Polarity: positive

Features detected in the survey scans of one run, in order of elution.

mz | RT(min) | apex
775.211 | 5.89 | 3.4e1
329.982 | 5.90 | 6.9e1
237.960 | 5.90 | 5.0e1
112.016 | 5.95 | 2.0e1
367.104 | 5.95 | 1.9e1
687.195 | 5.96 | 4.6e1
1465.270 | 5.96 | 4.1e1
1476.591 | 5.96 | 2.0e1
745.207 | 5.98 | 2.1e1
211.132 | 6.00 | 2.5e1
469.113 | 6.04 | 5.3e1
681.186 | 6.07 | 1.9e1
775.213 | 6.08 | 5.6e1
660.191 | 6.08 | 3.2e1
115.964 | 6.08 | 2.0e1
659.199 | 6.09 | 7.3e1
833.241 | 6.09 | 2.1e1
671.202 | 6.10 | 4.9e1
761.201 | 6.10 | 4.3e1
515.113 | 6.11 | 2.6e1
527.162 | 6.11 | 2.2e1
828.269 | 6.11 | 2.1e1
493.142 | 6.11 | 1.9e1
331.082 | 6.12 | 3.6e1
691.224 | 6.12 | 2.9e1
509.143 | 6.12 | 2.2e1
829.293 | 6.12 | 2.0e1
509.154 | 6.14 | 2.1e1
630.137 | 6.14 | 1.9e1
111.984 | 6.16 | 1.9e1
141.962 | 6.17 | 3.8e1
797.258 | 6.18 | 1.9e1
643.173 | 6.23 | 2.5e1
342.312 | 6.23 | 2.3e1
796.267 | 6.23 | 2.0e1
112.014 | 6.25 | 2.2e1
509.150 | 6.27 | 3.1e1
186.958 | 6.28 | 3.4e1
287.056 | 6.28 | 2.4e1
301.253 | 6.31 | 4.5e1
481.310 | 6.32 | 6.7e1
179.143 | 6.32 | 6.1e1
161.132 | 6.32 | 3.9e1
613.159 | 6.32 | 3.7e1
257.226 | 6.32 | 2.3e1
481.322 | 6.33 | 5.6e1
669.183 | 6.33 | 6.0e1
457.108 | 6.34 | 3.7e1
612.172 | 6.34 | 1.9e1
478.149 | 6.35 | 2.3e1
442.265 | 6.36 | 2.5e1
670.178 | 6.36 | 2.4e1
112.016 | 6.36 | 2.2e1
778.236 | 6.38 | 6.9e1
832.150 | 6.38 | 5.0e1
807.203 | 6.38 | 3.6e1
1575.518 | 6.38 | 3.4e1
1574.491 | 6.38 | 2.7e1
965.285 | 6.38 | 2.2e1
479.147 | 6.38 | 2.0e1
879.177 | 6.38 | 1.8e1
556.158 | 6.39 | 7.0e1
806.196 | 6.39 | 3.9e1
1539.476 | 6.39 | 3.9e1
866.302 | 6.39 | 2.8e1
807.686 | 6.39 | 2.6e1
778.224 | 6.40 | 6.7e1
810.272 | 6.40 | 5.6e1
177.054 | 6.40 | 3.7e1
255.209 | 6.40 | 3.4e1
605.298 | 6.40 | 2.8e1
548.287 | 6.40 | 2.3e1
555.145 | 6.40 | 2.2e1
547.290 | 6.41 | 5.4e1
817.191 | 6.41 | 5.2e1
281.228 | 6.41 | 3.9e1
875.179 | 6.41 | 2.4e1
418.076 | 6.42 | 2.5e1
764.240 | 6.44 | 7.2e1
186.959 | 6.46 | 3.6e1
141.964 | 6.46 | 3.5e1
166.088 | 6.46 | 3.2e1
729.200 | 6.47 | 5.5e1
343.161 | 6.47 | 1.9e1
111.984 | 6.52 | 2.9e1
111.018 | 6.53 | 5.8e1
112.016 | 6.56 | 2.5e1
111.980 | 6.56 | 2.0e1
141.964 | 6.57 | 3.1e1
549.304 | 6.60 | 5.1e1
115.966 | 6.60 | 2.0e1
567.310 | 6.61 | 2.8e1
729.368 | 6.61 | 2.1e1
769.353 | 6.62 | 2.5e1
535.292 | 6.64 | 2.2e1
112.015 | 6.66 | 2.3e1
128.952 | 6.66 | 5.5e1
186.958 | 6.66 | 3.2e1
301.246 | 6.67 | 2.1e1
130.967 | 6.70 | 6.3e1
